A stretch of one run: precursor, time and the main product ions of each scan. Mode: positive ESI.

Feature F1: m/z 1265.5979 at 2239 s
# dominant (over 50%)
643.2914 / 644.2954 / 645.2957
# trace (up to 5%)
341.9472 / 397.1542 / 444.0695 / 448.7592 / 861.3241 / 976.2609

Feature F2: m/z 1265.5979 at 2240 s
# dominant (over 50%)
643.4162 / 644.3442 / 645.3059

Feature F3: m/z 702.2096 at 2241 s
# dominant (over 50%)
355.0695
# major (20 to 50%)
223.0636 / 281.0508 / 299.0602 / 341.0178 / 644.2908
# minor (5 to 20%)
97.1310 / 114.0567 / 124.1570 / 170.8630 / 200.8523 / 207.0310 / 266.9977 / 285.0096 / 322.1503 / 337.1499 / 359.0258 / 371.1003 / 381.7633 / 495.9355 / 601.2361

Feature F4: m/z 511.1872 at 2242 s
# dominant (over 50%)
454.1252 / 511.1902
# major (20 to 50%)
223.0515 / 224.0550 / 455.1278
# minor (5 to 20%)
225.0571 / 279.1140 / 280.1172 / 281.1200 / 298.1283 / 398.0625 / 453.1211
# trace (up to 5%)
241.0622 / 242.0658 / 297.1244 / 397.0596 / 399.0652

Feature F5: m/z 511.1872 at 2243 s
# dominant (over 50%)
454.1622
# major (20 to 50%)
453.3108 / 455.0836
# minor (5 to 20%)
223.0039 / 224.0022 / 279.0811 / 280.0804
# trace (up to 5%)
398.1015

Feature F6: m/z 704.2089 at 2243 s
# dominant (over 50%)
184.0730
# minor (5 to 20%)
223.0631 / 281.0504 / 355.0689 / 356.0721 / 357.0651 / 361.0236 / 431.0802
# trace (up to 5%)
119.9188 / 509.1597

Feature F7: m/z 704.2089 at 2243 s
# dominant (over 50%)
431.1345 / 447.1549 / 669.2334
# major (20 to 50%)
371.1068 / 373.1342 / 429.2405 / 430.1493 / 445.1831 / 446.1920 / 668.4231
# minor (5 to 20%)
184.0614 / 206.9532 / 223.1086 / 224.0468 / 225.0977 / 281.0332 / 283.0778 / 297.0971 / 298.1613 / 299.1344 / 317.0213 / 355.0852 / 356.1657 / 357.1009 / 372.1378 / 521.1845 / 644.3486 / 653.2828 / 686.6987
# trace (up to 5%)
282.0519 / 685.8620

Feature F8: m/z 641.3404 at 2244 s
# dominant (over 50%)
624.4631
# major (20 to 50%)
623.5036
# minor (5 to 20%)
585.3612

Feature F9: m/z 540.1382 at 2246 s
# dominant (over 50%)
522.6158 / 523.2256
# major (20 to 50%)
521.4619
# minor (5 to 20%)
532.0029
# trace (up to 5%)
327.3013 / 398.4542

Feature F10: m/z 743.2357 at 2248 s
# dominant (over 50%)
683.3431
# major (20 to 50%)
537.2942 / 538.1621 / 684.4363 / 685.3229
# minor (5 to 20%)
184.1263 / 627.1093 / 643.4380 / 658.8043 / 659.7430 / 687.4304 / 700.6318 / 725.0621 / 725.9397
# trace (up to 5%)
431.3813 / 599.6595 / 701.4012 / 714.4716

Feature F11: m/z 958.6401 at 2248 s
# dominant (over 50%)
509.1837 / 621.3088
# major (20 to 50%)
279.1140 / 335.1769 / 453.1218
# minor (5 to 20%)
215.1426 / 223.0512 / 271.2043 / 338.3416 / 433.1520 / 565.2466

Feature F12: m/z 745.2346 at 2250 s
# dominant (over 50%)
184.0100 / 685.5668 / 686.5592
# major (20 to 50%)
689.3755 / 726.6491 / 727.6025
# minor (5 to 20%)
185.1669 / 299.2516 / 323.2444 / 373.3784 / 463.4087 / 539.3055 / 540.2086 / 561.6179 / 562.5567 / 603.6608 / 620.4100 / 629.2576 / 647.5663 / 660.5496 / 677.5811 / 684.4549 / 694.4877 / 697.7908 / 702.6624 / 703.5402 / 707.5858 / 728.5804
# trace (up to 5%)
430.0505 / 497.2446 / 621.3958 / 659.6964 / 669.2974 / 688.6638 / 700.7245 / 736.3436

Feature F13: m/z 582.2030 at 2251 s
# dominant (over 50%)
519.1102
# minor (5 to 20%)
371.0622 / 525.1390 / 526.2236 / 564.4811
# trace (up to 5%)
503.2188

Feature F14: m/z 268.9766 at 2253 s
# dominant (over 50%)
268.9779
# trace (up to 5%)
104.9924 / 109.1004 / 121.1008 / 123.8676 / 135.1162 / 217.2590 / 224.1898 / 225.7894 / 233.2260 / 251.2352 / 266.9066

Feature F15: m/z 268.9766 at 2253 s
# dominant (over 50%)
233.1955 / 251.1497
# major (20 to 50%)
252.3080
# minor (5 to 20%)
135.1096 / 163.1369 / 170.0744 / 177.0822 / 181.0527 / 186.9721 / 209.1205 / 215.0977 / 225.1526 / 227.1105 / 234.1791
# trace (up to 5%)
151.0709

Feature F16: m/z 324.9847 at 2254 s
# dominant (over 50%)
307.3313
# major (20 to 50%)
306.2910
# minor (5 to 20%)
97.0052 / 111.0913 / 123.0480 / 137.1458 / 207.1833 / 212.1460 / 253.2959 / 264.2581 / 265.1793 / 267.3250 / 268.2015 / 289.3631 / 308.1778
# trace (up to 5%)
95.0644

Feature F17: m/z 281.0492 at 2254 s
# dominant (over 50%)
263.1990
# major (20 to 50%)
221.1379 / 245.1722 / 264.2007
# minor (5 to 20%)
165.1247 / 179.1709 / 246.1841
# trace (up to 5%)
224.0774

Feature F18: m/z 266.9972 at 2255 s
# dominant (over 50%)
266.9993
# minor (5 to 20%)
224.9786
# trace (up to 5%)
123.0812 / 131.9996 / 211.0511 / 223.9780 / 248.2472 / 248.9855 / 250.9652 / 251.9770

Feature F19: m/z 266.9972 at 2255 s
# dominant (over 50%)
248.2046 / 249.1830
# minor (5 to 20%)
95.0273 / 123.0690 / 151.1167 / 155.0874 / 165.1703 / 169.1095 / 207.2419 / 209.1711 / 211.0475 / 225.0297 / 231.2301 / 239.1445 / 250.1302 / 251.0433
# trace (up to 5%)
110.0636 / 127.1261 / 137.0397 / 161.1098 / 193.1013 / 210.0940

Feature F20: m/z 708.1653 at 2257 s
# dominant (over 50%)
707.2927 / 708.2167

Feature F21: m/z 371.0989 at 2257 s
# dominant (over 50%)
195.0358 / 266.9987 / 285.0092 / 355.0692
# minor (5 to 20%)
116.9677 / 149.0446 / 281.0508 / 299.0609
# trace (up to 5%)
310.9964 / 339.0371 / 352.3563

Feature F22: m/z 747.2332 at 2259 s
# dominant (over 50%)
184.0360
# major (20 to 50%)
729.2964
# minor (5 to 20%)
185.1019 / 399.9281 / 409.3174 / 452.3956 / 463.3712 / 525.2089 / 606.7007 / 649.7935 / 670.0773 / 687.3361 / 688.7417 / 691.3838 / 703.5825 / 731.2910 / 732.2081
# trace (up to 5%)
490.5908 / 564.6993 / 621.4387 / 645.9354 / 662.4690 / 665.1536 / 685.6382 / 702.5036

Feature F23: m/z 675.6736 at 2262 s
# dominant (over 50%)
184.0730
# major (20 to 50%)
185.0767
# minor (5 to 20%)
128.9525 / 186.0768 / 338.3406

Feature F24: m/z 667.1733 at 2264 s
# dominant (over 50%)
622.3116
# major (20 to 50%)
510.1863
# minor (5 to 20%)
509.1861 / 566.2501 / 621.3073
# trace (up to 5%)
335.1790

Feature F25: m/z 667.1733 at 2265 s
# dominant (over 50%)
622.3132
# minor (5 to 20%)
621.3329

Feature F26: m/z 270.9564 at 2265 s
# dominant (over 50%)
215.1422

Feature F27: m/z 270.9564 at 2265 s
# dominant (over 50%)
159.0557 / 215.1866 / 253.2451
# major (20 to 50%)
197.2009 / 235.2280 / 252.2578
# minor (5 to 20%)
121.0819 / 122.0019 / 125.0329 / 148.9401 / 155.1608 / 157.0842 / 158.1088 / 181.1402 / 184.9592 / 194.2195 / 199.8853 / 211.1545 / 212.2195 / 213.0778 / 217.1776 / 223.9465 / 225.1760 / 229.2190 / 230.2014 / 233.2177 / 234.0854 / 239.2879 / 254.2288
# trace (up to 5%)
171.1573 / 191.1537 / 193.2303 / 199.1199 / 208.1408 / 243.1716

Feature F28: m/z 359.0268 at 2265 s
# dominant (over 50%)
268.9959 / 269.9961 / 270.9928 / 287.0064 / 288.0060 / 289.0036
# minor (5 to 20%)
92.0856 / 96.0006 / 102.9632 / 146.1000 / 267.9992 / 283.1521 / 286.0089 / 305.7258 / 342.0404

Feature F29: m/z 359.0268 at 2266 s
# dominant (over 50%)
268.9814 / 270.9912
# major (20 to 50%)
269.9579 / 289.0088 / 341.3040
# minor (5 to 20%)
163.0881 / 191.2234 / 239.2641 / 249.2330 / 255.1895 / 271.9681 / 273.0742 / 287.0517 / 288.1799 / 299.2623 / 312.9129 / 317.1525 / 340.3937 / 342.1659 / 343.2344
# trace (up to 5%)
213.0806 / 247.1784 / 275.1810 / 323.2478

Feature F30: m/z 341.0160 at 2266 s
# dominant (over 50%)
341.0172
# major (20 to 50%)
324.9862
# minor (5 to 20%)
325.9864
# trace (up to 5%)
326.9666

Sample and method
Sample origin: Homo sapiens
Instrument: LTQ Orbitrap Velos
Time: 24 hours
Method: lipidomics, positive mode
Treatment: mock infection
Material: Calu-3 2B4 cells
Data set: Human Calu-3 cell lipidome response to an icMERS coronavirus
